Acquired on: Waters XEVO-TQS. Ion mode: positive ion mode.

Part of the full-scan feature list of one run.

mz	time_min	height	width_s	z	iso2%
100.448	9.94	1.3e7	36	-	-
96.989	9.94	1.3e7	13	-	-
145.149	9.94	1.2e7	12	-	-
407.239	9.96	1.5e7	27	-	-
215.335	9.96	1.4e7	35	-	-
71.308	9.96	1.3e7	17	-	-
56.897	9.98	1.4e7	28	-	-
135.607	9.98	1.4e7	37	-	-
89.176	9.99	1.6e7	71	-	-
340.841	9.99	1.3e7	13	-	-
150.977	9.99	1.2e7	5	-	-
268.548	10.01	1.5e7	22	-	-
268.484	10.01	1.5e7	73	-	-
407.111	10.01	1.4e7	35	-	-
324.769	10.01	1.3e7	15	-	-
84.885	10.01	1.3e7	15	-	-
371.191	10.01	1.3e7	16	-	-
59.331	10.01	1.2e7	7	-	-
89.048	10.03	1.6e7	91	-	-
324.321	10.03	1.6e7	21	-	-
407.303	10.03	1.5e7	23	-	-
56.961	10.03	1.4e7	17	-	-
167.115	10.03	1.3e7	11	-	-
324.385	10.03	1.3e7	14	-	-
151.041	10.03	1.3e7	4	-	-
284.493	10.04	1.7e7	75	-	-
167.179	10.04	1.5e7	11	-	-
122.991	10.04	1.5e7	23	-	-
159.494	10.04	1.3e7	9	-	-
177.233	10.04	1.1e7	7	-	-
215.271	10.06	1.6e7	22	-	-
214.951	10.06	1.5e7	16	-	-
85.141	10.06	1.4e7	12	-	-
117.675	10.06	1.2e7	14	-	-
324.705	10.08	1.3e7	8	-	-
111.079	10.08	1.3e7	7	-	-
324.129	10.09	1.6e7	55	-	-
324.001	10.09	1.5e7	14	-	-
167.051	10.09	1.3e7	7	-	-
97.118	10.09	1.3e7	8	-	-
